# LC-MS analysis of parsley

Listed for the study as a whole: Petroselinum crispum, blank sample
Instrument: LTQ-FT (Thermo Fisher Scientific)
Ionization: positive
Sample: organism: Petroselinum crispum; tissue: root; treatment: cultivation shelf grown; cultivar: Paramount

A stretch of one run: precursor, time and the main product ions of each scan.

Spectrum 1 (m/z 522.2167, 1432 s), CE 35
182.0244 100
164.9894 12
183.0823 8
184.1014 3
361.8498 2
506.3181 2

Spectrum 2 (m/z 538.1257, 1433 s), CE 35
334.0587 100
409.1024 75
306.0568 12
520.2233 11
231.1134 7
317.1317 5

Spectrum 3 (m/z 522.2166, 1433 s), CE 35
182.0747 100
183.1189 48
164.9018 16
165.9250 7
391.1788 5
390.3580 5
315.1829 4
505.2338 3
360.7326 3

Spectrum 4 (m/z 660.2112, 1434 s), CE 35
285.9482 100
647.3187 96
479.1757 91
430.2401 86
476.6691 65
640.9563 54
495.2617 52
245.0656 47
527.0858 46
311.0543 45
317.1166 38
285.1966 34
336.2869 33
565.5610 32
519.8677 30
472.4625 26
244.2944 26
241.2012 24
562.2827 22
574.1990 21
624.7523 20
529.9755 19
597.4287 18
263.2963 18
337.2864 16
478.2625 14
351.1819 14
331.0654 13

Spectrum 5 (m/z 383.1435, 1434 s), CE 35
365.1857 100
263.0587 62
347.1880 14
203.1570 10
221.0447 9
245.1067 9
348.1771 6
217.1905 6
329.2212 5
227.1839 4
145.0010 3
299.1870 3

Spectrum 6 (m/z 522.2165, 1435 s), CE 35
182.0111 100
165.0904 17
183.0884 15
166.0156 2

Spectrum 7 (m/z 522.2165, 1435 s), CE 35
182.0568 100
183.0132 50
164.9493 16
166.0015 13
390.2384 6
391.2260 5
314.0447 3
314.9905 2

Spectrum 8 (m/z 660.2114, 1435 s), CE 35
562.2581 100
478.8790 89
497.2079 74
520.2720 72
641.5600 69
370.0526 58
528.1647 50
651.7585 48
221.2297 48
476.1882 47
435.0908 26
616.7438 21
244.1816 21
487.3281 21
642.2985 21
474.2700 18
304.3471 17
557.1981 17
623.3041 13
498.3491 12
267.3104 12
456.4347 11
305.2260 11

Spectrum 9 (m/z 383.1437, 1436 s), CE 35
365.1678 100
263.0606 65
347.1550 16
203.0899 12
221.1245 10
245.1185 9
217.1400 7
348.2097 5
329.1660 4
227.1012 4
145.0820 4
299.1127 2

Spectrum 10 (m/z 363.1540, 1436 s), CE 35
182.0027 100
165.0647 9
316.1892 5
136.0872 4
345.2323 3
320.3152 3
317.2119 2

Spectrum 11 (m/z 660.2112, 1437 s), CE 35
520.0464 100
479.2933 94
384.1340 78
298.9636 64
614.6703 62
568.0374 50
263.1336 45
475.2808 42
267.1698 41
414.3485 37
314.0743 36
420.9146 36
528.1440 35
303.1325 31
317.3903 28
641.5810 23
642.2822 21
541.5197 17
505.4003 16

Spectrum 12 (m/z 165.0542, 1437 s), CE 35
146.9801 100
123.0509 27
118.9606 25

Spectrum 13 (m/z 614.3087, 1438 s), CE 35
451.2316 100
485.3212 79
541.3296 73
516.1934 64
355.1517 63
383.2028 62
581.4462 56
498.3746 48
411.3230 41
495.8621 39
569.5536 34
468.1656 29
433.0405 29
554.9597 27
465.2621 23
515.5320 22
570.2853 22
605.1699 20
513.8983 16
524.0778 15
393.4338 15
499.4094 13
356.3509 13
332.2900 11
483.1917 9
526.0342 9
323.2193 9

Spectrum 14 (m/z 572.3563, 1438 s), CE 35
182.1053 100
390.9600 29
165.0331 13
507.6593 8
554.2335 7
454.2067 4
410.2062 4
526.3125 4
553.2421 3
261.8834 3
526.9158 3
509.4688 3
335.3900 3
411.4360 3
245.2589 3
416.2847 2
312.3107 2

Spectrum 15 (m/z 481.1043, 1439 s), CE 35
352.1042 100
463.1894 7
335.0807 3

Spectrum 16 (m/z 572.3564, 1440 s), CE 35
182.0363 100
391.0510 32
165.0458 11
554.3388 9
437.9405 5
555.8374 5
328.2205 4
410.2509 3
392.8502 3
439.2379 3
428.3231 3
278.9788 3
381.4102 3
481.2568 3
400.2368 2
553.7311 2

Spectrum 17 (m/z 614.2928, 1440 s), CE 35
484.7343 100
353.3859 78
596.2508 59
485.5815 50
383.3079 47
452.2917 46
466.4131 39
498.5325 38
356.3536 38
432.1382 33
345.2919 27
361.3229 22
516.1608 22
508.4699 18
422.2317 17
570.3620 16
532.1824 14
506.6552 13
482.3030 13
467.0141 12
202.8721 12
534.6517 10
355.2815 10
414.8574 9
315.2498 9
568.3992 8
420.3388 6
364.4157 5

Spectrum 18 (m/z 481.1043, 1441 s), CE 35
352.0984 100
463.2003 7
335.0612 2

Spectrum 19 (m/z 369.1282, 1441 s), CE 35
182.0070 100
164.9794 13
136.0479 5
327.2441 3

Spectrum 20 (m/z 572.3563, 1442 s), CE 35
182.0999 100
391.0353 24
554.1337 18
165.1184 12
497.2902 6
368.1769 5
439.7202 4
410.0870 3
275.1966 3
285.1763 3
555.2519 3
440.7107 2
490.2372 2
342.0729 2

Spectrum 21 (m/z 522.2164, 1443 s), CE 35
182.0611 100
165.0512 18
390.2524 6
314.1738 3

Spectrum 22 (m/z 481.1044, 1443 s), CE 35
352.0983 100
463.2819 7
335.0984 2

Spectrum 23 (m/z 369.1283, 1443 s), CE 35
182.0501 100
165.0493 12
136.0597 5
327.1431 2

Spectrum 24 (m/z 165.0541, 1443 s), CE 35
146.9976 100
123.0002 27
118.9588 25

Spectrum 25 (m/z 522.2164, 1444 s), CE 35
182.0101 100
165.0507 18
390.2720 5
314.1313 3

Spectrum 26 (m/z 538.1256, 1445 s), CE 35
334.0331 100
409.0986 84
335.1268 37
410.1146 31
520.2248 11
306.0314 9
231.1501 8
521.2853 7
317.1152 5
307.0686 4
318.1565 3

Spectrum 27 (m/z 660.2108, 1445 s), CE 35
475.2812 100
532.0458 99
625.3489 96
474.2208 79
554.3514 60
642.8104 53
580.5117 52
643.7428 49
601.3195 47
191.1321 29
481.2559 28
395.1755 28
599.4787 26
462.4927 25
496.5697 24
376.8094 22
616.1721 20
642.0829 20
391.8204 19
514.3829 13
343.2823 13

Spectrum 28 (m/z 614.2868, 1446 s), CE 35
595.8593 100
532.4984 48
541.4921 40
382.9455 39
355.4026 37
596.5175 37
550.9344 29
570.2955 27
420.8964 25
410.0862 23
431.4077 19
424.4190 18
540.8110 17
497.1338 16
568.7971 16
496.2570 15
498.4189 14
530.5876 12
467.7628 12
471.7689 10
485.1295 10
484.3459 9
539.5267 8
520.9597 8
341.0822 8
451.3816 8
323.0542 6
363.3044 4

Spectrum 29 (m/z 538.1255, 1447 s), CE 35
334.0764 100
409.0918 82
335.1082 35
410.1837 31
306.0906 11
520.2026 11
521.2768 8
231.1338 5
317.1105 5
307.0577 4
318.1221 2

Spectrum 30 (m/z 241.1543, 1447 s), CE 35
196.1259 100
128.0426 30
83.9440 22
144.0186 16
167.9466 5
213.1565 5
97.9338 4
223.0587 3
158.0731 3
70.0070 2
126.0475 2

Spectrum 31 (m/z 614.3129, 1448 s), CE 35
596.3051 100
393.9844 81
541.2682 78
565.4192 59
549.9558 45
356.2368 37
381.2249 37
244.0679 36
323.0540 32
371.0802 32
230.2335 30
383.1179 27
384.4487 25
597.3959 23
534.2253 21
395.2217 20
285.1113 13
495.9438 12
427.1523 11
595.6445 11
452.4407 10
485.3539 10
412.3514 10
468.9833 7

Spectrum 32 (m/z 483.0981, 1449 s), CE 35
354.1528 100
353.1367 94
352.1077 39
464.1706 9
465.2708 8
336.0799 4

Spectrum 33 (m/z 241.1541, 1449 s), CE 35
196.1208 100
127.9988 29
83.9648 18
144.0681 17
213.2105 5
168.1965 3
98.0590 2
158.0567 2
223.1974 2

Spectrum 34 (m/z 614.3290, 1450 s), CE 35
541.4171 100
577.7405 76
553.0475 64
596.3303 55
433.1801 54
383.1933 44
384.2934 42
485.4375 39
393.8113 33
597.2736 27
396.9964 26
481.3109 24
570.3411 22
539.2299 21
389.0067 20
501.5016 20
411.9059 19
336.9458 19
380.1234 15
468.5082 14
349.0848 13
298.1591 13
315.0095 12
324.1701 11
463.5205 11
480.3265 11
269.2012 11
308.2970 10

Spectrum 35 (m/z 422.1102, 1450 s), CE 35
260.0208 100
171.0302 30
404.2313 12
386.1885 2

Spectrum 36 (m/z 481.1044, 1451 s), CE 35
352.1165 100
353.1288 20
463.2150 7
464.2254 2

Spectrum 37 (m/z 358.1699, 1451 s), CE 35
294.8394 100
340.3922 37
258.8851 28
341.1472 16
208.8519 12
114.8989 5
196.1834 5
162.8140 4
258.0256 4
151.1021 3
150.1243 2
178.9760 2
225.9684 2
240.9623 2

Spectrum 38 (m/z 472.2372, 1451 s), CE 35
454.3416 100
264.0939 63
364.2197 24
295.1263 12
418.2790 11
354.1186 10
258.7674 10
384.8714 9
407.2786 9
436.4664 8
357.7469 8
462.3513 8
358.4317 8
455.4172 8
437.3145 8
412.2375 8
340.1849 7
341.1791 7
406.1363 6
396.8440 6
427.0414 6
368.8987 6
365.1803 5
343.3746 5
456.1071 5
209.1227 5
426.0164 5
179.0171 4

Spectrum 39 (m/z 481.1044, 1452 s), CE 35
354.1535 100
353.1366 78
352.1154 38
465.1588 9
464.2658 8
336.0359 3
337.0894 2

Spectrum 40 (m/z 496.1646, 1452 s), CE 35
320.8669 100
302.9428 60
267.1039 58
356.2103 49
338.9379 48
162.9439 38
207.0267 27
365.1995 11
478.5226 10
145.0099 10
406.9858 9
248.9638 9
176.9712 9
443.2451 9
285.1478 7
320.0291 6
260.9259 6
479.4876 5
349.0213 5
315.0906 5
189.0621 5
181.1082 5
461.0429 4
347.2733 4
231.1046 4
367.1213 4
159.1018 4
425.0410 4

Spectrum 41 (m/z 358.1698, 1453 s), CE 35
294.9456 100
340.7201 48
258.9307 24
294.2488 17
208.8993 16
339.8891 14
195.9974 14
258.1859 11
114.9596 7
226.0531 4
151.1094 4
241.0658 3
179.0627 3
149.9738 3
162.9108 2

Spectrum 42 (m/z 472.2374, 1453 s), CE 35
264.0622 100
454.4682 80
294.9380 20
244.2186 15
453.8185 15
339.7147 10
455.3738 9
379.7998 8
436.2143 8
378.7079 7
428.2380 7
258.9154 7
309.8923 6
325.0494 5
350.9952 5
245.1404 5
426.3118 5
241.0768 4
343.4032 4
437.3141 4
384.9874 4
407.8830 4
324.1405 4
186.0371 3
226.0404 3
378.0916 3
448.8413 3
419.3983 2

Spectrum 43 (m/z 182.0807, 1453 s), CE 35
164.9987 100
136.0033 26

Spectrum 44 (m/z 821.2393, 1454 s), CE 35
689.4399 100
399.3788 78
723.1709 77
439.3435 67
694.1473 57
430.1252 49
266.9854 44
605.5682 31

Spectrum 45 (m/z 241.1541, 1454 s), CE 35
196.0630 100
128.0999 29
83.9484 22
144.0062 17
195.0271 6
213.2424 5
168.0631 4
98.0219 4
223.0524 4
158.0324 3

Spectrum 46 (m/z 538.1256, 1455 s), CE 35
334.0090 100
409.1135 69
520.2235 12
306.0584 11
231.1369 7
317.1594 5

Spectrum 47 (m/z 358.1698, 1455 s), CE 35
294.9480 100
340.6777 57
258.8852 37
196.1271 28
294.2314 19
208.8559 16
258.1461 9
114.8880 8
162.8436 4
150.0164 4
226.0935 3
151.1645 3

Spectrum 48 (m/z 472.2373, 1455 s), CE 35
264.1312 100
454.3787 46
244.2878 23
294.9904 22
426.2463 14
310.1719 12
174.2033 10
339.6641 9
343.0354 9
308.1825 8
383.2180 8
436.2715 8
340.3823 7
364.2317 7
259.0440 6
325.3719 6
226.0761 6
358.3903 5
283.1994 4
453.5261 4
294.3213 4
462.8622 4
147.1626 4
241.0909 4
307.2138 4
291.7058 3
428.1456 3
455.2273 3

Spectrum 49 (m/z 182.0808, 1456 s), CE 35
164.9624 100
136.0020 24

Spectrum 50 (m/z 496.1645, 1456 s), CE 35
321.0676 100
267.0725 88
302.8491 75
339.0288 49
356.2308 48
162.9336 47
320.1828 42
145.0623 37
284.9981 20
260.9476 19
478.4694 18
407.0482 17
248.9045 16
363.1727 11
207.0830 11
176.9127 11
231.0089 11
443.0279 9
367.1479 9
383.2693 8
281.0510 7
479.4480 7
159.0646 7
452.0649 6
338.4180 6
460.4421 6
140.9407 5
341.1546 5

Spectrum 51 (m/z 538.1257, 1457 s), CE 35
334.0268 100
409.0538 73
520.3178 12
306.0988 11
231.1251 7
317.1109 5
